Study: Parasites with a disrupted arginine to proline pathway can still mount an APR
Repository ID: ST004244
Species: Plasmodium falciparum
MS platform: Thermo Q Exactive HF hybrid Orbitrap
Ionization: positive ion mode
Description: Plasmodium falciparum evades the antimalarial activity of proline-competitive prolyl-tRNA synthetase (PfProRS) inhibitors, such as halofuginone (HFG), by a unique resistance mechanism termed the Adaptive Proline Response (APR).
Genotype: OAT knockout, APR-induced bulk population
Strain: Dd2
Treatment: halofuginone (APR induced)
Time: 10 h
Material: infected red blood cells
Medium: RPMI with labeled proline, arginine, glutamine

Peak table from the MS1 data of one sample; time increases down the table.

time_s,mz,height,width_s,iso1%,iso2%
99,128.143,4.5e5,12,-,-
99,758.220,3.8e5,4,56,37
99,74.096,2.1e6,11,-,-
100,196.170,2.7e6,2,-,-
100,684.201,6.2e5,4,-,-
100,100.076,2.3e6,4,-,-
101,198.185,3.4e6,4,-,-
101,201.232,1.1e6,2,-,-
101,640.588,4.7e5,4,41,-
101,636.555,2.0e6,4,46,-
101,638.571,1.7e6,4,45,-
101,634.540,1.6e6,4,44,-
101,532.439,1.1e6,4,33,5
101,610.183,1.0e6,4,51,32
101,663.453,1.0e6,4,47,13
101,658.539,9.5e5,4,39,17
101,686.570,7.1e5,4,46,9
101,662.572,6.3e5,4,53,-
101,610.539,6.0e5,4,38,-
101,632.524,5.7e5,4,39,-
101,515.412,5.3e5,4,-,-
101,684.554,3.8e5,4,48,64
101,688.587,3.5e5,4,53,13
101,341.304,3.5e5,7,22,-
101,196.170,2.6e6,10,-,-
101,660.555,1.4e6,4,50,-
101,536.165,9.5e5,4,41,27
102,339.289,1.3e6,6,-,-
102,313.273,5.8e5,7,19,-
102,612.555,5.3e5,4,45,-
102,125.091,1.3e6,1,-,-
102,447.346,7.7e5,4,31,5
103,100.076,2.3e6,2,-,-
103,682.361,2.5e6,4,38,8
103,201.232,1.0e6,8,-,-
104,391.283,2.0e6,5,27,3
104,409.183,7.4e5,4,18,18
104,371.315,3.9e5,5,24,-
105,377.228,4.4e5,4,-,-
105,393.205,3.5e5,5,23,13
105,528.426,1.2e6,6,37,4
105,383.330,9.8e5,4,28,4
105,530.441,6.3e5,5,35,-
105,363.252,5.2e5,4,24,-
105,448.363,3.6e5,4,25,-
106,171.138,8.3e5,5,13,-
106,526.411,4.8e5,5,33,-
107,172.115,1.9e6,7,-,-
108,251.046,4.9e5,4,13,-
108,198.185,3.3e6,6,-,-
108,149.023,1.8e6,7,-,-
108,163.075,1.4e6,4,10,-
108,502.410,1.0e6,6,31,-
108,116.053,7.7e5,7,-,-
108,313.143,6.4e5,4,23,-
108,343.153,4.9e5,4,30,-
108,229.143,4.8e5,7,15,-
108,321.166,4.4e5,3,13,-
108,425.304,4.3e5,4,28,-
108,91.054,4.2e5,7,-,-
108,713.654,4.1e5,3,46,13
108,255.232,4.1e5,6,16,-
108,279.159,4.1e5,5,19,-
108,329.153,3.5e5,4,22,-
108,513.304,3.7e5,4,20,-
109,269.247,3.9e5,6,21,-
109,307.226,6.0e5,5,-,-
109,297.242,4.6e5,8,21,-
109,157.122,4.2e5,4,-,-
109,683.607,4.0e5,9,55,-
109,531.408,3.3e6,4,33,4
109,512.300,1.3e6,4,-,-
109,325.237,1.0e6,5,19,-
109,546.285,7.9e5,4,-,-
109,447.383,6.8e5,5,31,-
110,657.592,1.8e6,4,42,10
110,295.226,4.9e5,7,21,-
111,730.681,5.5e5,5,-,-
111,448.305,3.7e5,4,-,-
111,270.279,1.2e6,4,18,-
111,438.227,3.6e5,4,-,-
112,198.185,3.2e6,3,-,-
112,196.170,2.5e6,2,-,-
112,250.988,1.7e6,9,-,-
112,223.988,1.0e6,5,6,-
112,149.096,9.6e5,8,13,-
112,313.237,4.5e5,6,22,-
112,272.969,3.6e5,4,-,-
112,421.317,3.5e5,3,-,-
112,376.259,4.4e5,5,23,-
112,255.159,4.1e5,7,-,-
112,227.200,3.9e5,5,-,-
113,293.092,2.5e6,6,-,-
113,196.170,2.5e6,2,-,-
113,277.128,1.6e6,4,12,-
113,162.055,1.6e6,5,-,-
113,393.285,1.2e6,5,23,-
113,203.091,5.5e5,4,9,-
113,699.602,5.4e5,5,45,-
113,729.649,4.6e5,4,49,12
113,295.203,3.7e5,4,-,-
113,449.148,8.9e5,4,-,-
113,157.049,5.2e5,4,-,-
113,723.600,5.1e5,3,52,14
113,522.238,4.7e5,4,28,-
113,77.956,1.2e6,5,-,-
113,294.095,4.8e5,5,-,-
114,198.185,3.2e6,2,-,-
114,284.294,4.8e5,5,19,-
114,329.149,4.0e5,4,-,-
115,746.676,2.3e6,4,43,14
115,646.613,1.8e6,3,41,-
115,630.618,1.3e6,3,46,7
115,77.957,8.0e5,3,-,-
115,628.602,6.9e5,3,44,-
115,98.984,6.3e5,6,-,-
115,78.068,6.0e5,4,-,-
115,650.644,5.0e5,4,52,-
115,418.279,3.9e5,6,-,-
115,78.068,3.6e5,4,-,-
115,211.109,3.6e5,4,-,-
115,175.403,3.5e5,4,-,-
115,198.185,3.3e6,1,-,-
115,267.172,2.6e6,4,14,-
115,156.138,1.1e6,4,10,-
115,174.149,6.8e5,4,-,-
115,622.613,5.1e5,3,46,-
115,620.597,3.5e5,3,49,-
116,196.170,2.7e6,2,-,-
116,279.076,2.7e6,3,18,-
116,333.084,4.4e5,3,21,-
116,178.086,4.2e5,3,-,-
116,210.112,4.1e5,3,-,-
116,139.075,3.6e5,7,-,-
117,195.088,1.4e6,9,-,-
117,568.566,1.1e6,3,39,-
117,566.550,5.6e5,3,40,-
117,115.075,6.5e5,5,-,-
117,135.080,1.7e6,1,-,-
118,375.154,4.7e5,3,19,-
118,493.218,3.9e5,3,22,-
118,196.170,2.9e6,2,-,-
118,538.519,2.4e6,3,38,6
118,520.508,1.2e6,3,34,9
118,91.054,9.3e5,1,-,-
118,118.065,6.6e5,20,-,-
118,540.535,5.4e5,3,41,-
118,133.065,4.5e5,1,-,-
119,91.054,1.2e6,1,9,-
119,103.801,1.1e6,4,-,-
119,239.127,8.3e5,5,18,-
119,637.623,6.5e5,3,48,-
119,295.117,1.4e6,3,16,-
119,133.065,6.5e5,3,-,-
119,275.257,4.0e5,3,28,-
120,397.200,1.6e6,3,26,6
120,107.085,1.4e6,3,8,-
120,163.075,1.1e6,3,14,-
120,488.300,9.9e5,3,32,-
120,108.058,5.7e5,3,-,-
120,108.059,4.6e5,3,-,-
120,115.066,3.9e5,4,-,-
120,269.128,8.9e5,7,21,-
120,227.183,4.2e5,3,-,-
120,244.190,1.3e6,4,-,-
120,387.192,2.6e6,3,21,4
120,209.153,4.5e5,5,16,-
121,226.180,2.7e6,4,-,-
121,228.196,1.9e6,4,16,-
121,208.169,4.9e5,4,19,-
121,431.384,3.5e5,4,33,-
121,420.346,3.7e5,3,29,-
121,247.226,9.7e5,4,16,-
121,217.107,3.8e5,3,-,-
122,192.138,1.4e6,3,13,-
123,338.092,1.3e6,4,9,-
123,196.170,3.2e6,2,-,-
123,354.336,1.1e6,3,-,-
123,501.988,1.1e6,3,-,-
123,284.294,9.8e5,3,21,-
123,390.313,4.1e5,3,23,29
123,350.326,4.1e5,3,20,-
123,237.992,1.7e6,4,-,-
123,283.050,1.3e6,4,-,-
123,223.976,1.0e6,4,-,-
123,266.000,7.6e5,4,-,-
123,282.029,5.7e5,4,-,-
124,74.096,1.6e6,5,-,-
124,102.128,2.6e6,6,-,-
124,429.190,2.2e6,3,28,4
124,125.090,1.7e6,24,-,-
124,474.248,8.1e5,3,33,-
124,256.118,6.8e5,3,13,-
124,224.092,4.6e5,5,-,-
124,446.217,2.6e6,3,27,5
124,249.206,9.3e5,3,17,-
124,228.232,9.3e5,3,20,-
124,717.613,8.9e5,3,-,-
124,277.200,8.0e5,2,20,-
124,280.263,4.4e5,4,-,-
124,352.320,2.4e6,3,25,-
124,319.284,4.7e5,2,-,-
125,445.185,1.4e6,3,26,-
125,336.310,7.3e5,2,21,-
125,171.138,6.8e5,3,14,-
125,256.263,6.5e5,3,15,-
125,294.227,6.1e5,3,15,-
125,196.170,3.0e6,7,-,-
125,462.212,1.5e6,3,28,-
125,718.616,4.1e5,3,28,-
125,118.086,4.0e5,3,-,-
125,199.180,3.1e6,1,-,-
125,291.252,1.2e6,2,17,-
125,308.279,1.1e6,2,18,-
125,169.086,5.3e5,5,-,-
125,75.737,4.1e5,2,-,-
125,322.295,3.6e5,2,-,-
126,123.081,1.6e6,5,-,-
126,97.065,6.9e5,7,-,-
126,109.101,6.1e5,5,-,-
126,279.180,5.7e5,2,-,-
126,141.091,4.6e5,5,-,-
126,121.101,4.6e5,3,-,-
126,227.128,4.4e5,5,-,-
126,490.243,4.3e5,2,29,-
126,394.352,4.3e5,2,-,-
126,324.289,4.2e5,2,-,-
126,235.190,4.1e5,2,-,-
126,200.201,4.1e5,2,-,-
126,166.086,4.1e5,3,-,-
126,221.138,3.7e5,2,-,-
126,267.159,3.4e5,3,-,-
126,195.088,2.1e6,7,9,-
126,448.232,2.0e6,2,27,-
126,315.133,2.0e6,4,18,-
126,255.112,1.9e6,3,-,-
126,328.320,1.7e6,2,23,-
126,326.305,1.7e6,2,-,-
126,336.325,1.2e6,2,22,-
126,293.195,7.2e5,2,18,17
126,476.264,6.9e5,2,-,-
126,153.077,6.9e5,7,-,-
126,172.169,6.4e5,2,-,-
126,361.139,5.7e5,3,22,-
126,155.107,5.7e5,4,-,-
126,282.279,5.2e5,3,-,-
126,167.107,5.2e5,11,-,-
126,235.154,5.1e5,2,-,-
126,380.336,4.5e5,2,26,-
126,368.263,4.4e5,2,-,-
126,95.085,4.4e5,4,-,-
126,298.273,4.1e5,2,29,-
126,375.154,4.0e5,3,26,-
126,133.065,3.5e5,3,-,-
126,181.122,3.5e5,7,-,-
126,329.149,3.5e5,2,-,-
126,300.289,2.4e6,2,23,-
126,279.093,2.1e6,2,21,-
126,181.026,1.7e6,3,5,-
126,183.078,1.6e6,2,-,-
126,431.206,1.6e6,2,27,-
126,297.133,1.2e6,6,15,-
126,214.180,9.0e5,2,9,-
126,101.060,7.7e5,3,-,-
126,183.102,7.4e5,9,12,-
126,377.170,4.1e5,2,-,-
126,424.362,3.6e5,2,-,-
126,345.144,3.5e5,3,-,-
126,212.164,4.8e5,3,-,-
127,226.180,2.2e6,3,14,-
127,244.190,2.0e6,2,14,-
127,301.118,1.9e6,3,16,-
127,333.144,1.0e6,3,18,-
127,172.133,9.5e5,5,15,-
127,107.070,8.9e5,3,-,-
127,211.133,5.8e5,8,13,-
127,89.060,5.0e5,3,-,-
127,217.107,4.6e5,4,-,-
127,153.091,4.5e5,6,-,-
127,251.164,3.7e5,4,-,-
127,230.102,3.7e5,3,-,-
127,200.164,3.5e5,2,-,-
127,171.149,2.0e6,5,9,-
127,207.159,1.2e6,10,12,-
127,603.534,6.6e5,3,45,-
127,577.518,5.8e5,3,44,-
127,313.273,5.1e5,3,22,-
127,601.519,4.8e5,3,55,-
127,147.931,1.8e6,3,-,-
127,149.931,1.7e6,3,-,-
127,188.958,1.7e6,3,4,88
127,499.057,5.0e5,12,-,-
127,177.043,4.7e5,13,-,-
128,339.289,5.1e5,3,23,-
128,369.351,3.6e5,4,30,-
128,728.168,6.6e5,5,43,-
129,141.000,6.3e5,6,-,-
129,158.027,1.7e6,6,6,-
129,216.085,9.2e5,8,12,-
129,118.065,7.7e5,19,10,-
130,250.987,2.0e6,4,-,-
131,338.050,1.3e6,13,-,-
131,340.047,1.0e6,13,-,-
131,446.053,8.3e5,12,-,-
131,448.050,5.2e5,12,-,-
131,285.046,4.4e5,12,-,-
131,342.044,4.4e5,12,-,-
131,501.054,4.0e5,12,-,-
131,497.059,3.6e5,13,-,-
132,444.056,7.6e5,12,-,-
132,715.063,7.1e5,12,-,-
132,709.071,4.0e5,12,-,-
132,391.053,3.6e5,12,-,-
132,196.170,2.5e6,4,-,-
132,713.066,8.5e5,12,-,-
132,336.052,6.7e5,12,-,-
132,179.040,4.5e5,11,-,-
132,717.060,4.1e5,12,-,-
133,250.987,2.6e6,3,-,-
133,711.068,7.4e5,12,-,-
134,125.090,1.1e6,2,-,-
135,196.170,2.6e6,2,-,-
137,100.076,2.9e6,2,-,-
137,196.170,2.7e6,1,-,-
138,250.987,3.3e6,7,-,-
138,265.003,2.1e6,9,-,-
138,102.128,1.5e6,4,-,-
139,100.076,3.0e6,7,-,-
140,186.222,2.7e6,2,-,-
142,250.987,3.0e6,2,-,-
142,196.170,2.7e6,2,-,-
142,158.027,8.4e5,2,-,-
142,199.189,4.5e5,2,-,-
142,125.090,1.6e6,1,-,-
143,460.269,3.9e5,10,29,-
143,158.027,8.7e5,3,-,-
144,250.987,3.2e6,3,-,-
144,197.173,3.9e5,45,-,-
145,100.076,3.0e6,6,-,-
145,153.077,4.8e5,5,-,-
145,197.173,4.0e5,3,-,-
146,171.149,5.8e5,2,-,-
146,118.065,3.6e5,1,-,-
147,100.076,3.1e6,6,6,-
147,125.091,1.8e6,1,3,-
147,296.045,3.5e5,51,-,-
147,195.088,2.4e6,4,-,-
148,153.077,7.8e5,2,-,-
148,100.076,2.8e6,1,-,-
148,102.128,2.4e6,8,-,-
148,74.096,9.2e5,4,-,-
148,186.222,1.6e6,1,-,-
149,196.170,3.2e6,12,-,-
149,195.088,3.1e6,1,-,-
149,102.128,2.4e6,1,-,-
149,201.232,8.3e5,1,-,-
150,158.027,7.8e5,6,-,-
150,201.232,9.6e5,2,-,-
150,153.077,9.5e5,9,-,-
150,199.188,7.4e5,9,-,-
150,197.173,4.2e5,23,11,-
151,199.180,1.6e6,2,13,-
151,681.649,8.4e5,2,38,9
151,315.133,7.2e5,2,19,-
151,217.107,3.9e5,3,10,-
151,301.118,1.3e6,7,17,-
151,328.320,7.0e5,2,22,-
151,333.144,7.6e5,6,-,-
151,326.305,5.7e5,2,24,-
152,226.180,2.3e6,2,13,-
152,244.190,2.1e6,2,14,-
152,300.289,1.4e6,2,21,-
152,207.159,3.1e6,3,10,4
152,224.185,4.5e5,3,11,-
152,131.107,3.6e5,3,10,12
152,200.164,3.8e5,3,12,-
153,279.093,1.4e6,3,18,-
153,212.164,4.9e5,3,14,-
153,100.076,3.0e6,1,-,-
153,102.128,2.7e6,1,-,-
153,201.232,1.1e6,2,-,-
154,186.222,2.7e6,6,-,-
154,102.128,2.7e6,1,8,-
154,171.149,7.8e5,2,-,-
155,250.987,3.3e6,8,-,-
155,102.128,2.4e6,3,-,-
155,265.003,1.1e6,4,-,-
155,100.076,3.1e6,4,-,-
155,186.222,2.8e6,3,-,-
156,196.170,3.0e6,7,-,-
156,118.065,4.4e5,10,-,-
156,158.027,8.7e5,7,-,-
157,201.232,8.6e5,6,-,-
157,102.091,5.5e5,6,-,-
158,100.076,3.0e6,8,-,-
159,265.003,1.1e6,3,-,-
159,155.107,3.7e5,9,13,-
159,195.088,2.0e6,5,-,-
159,172.133,1.4e6,8,10,-
159,102.128,2.1e6,1,-,-
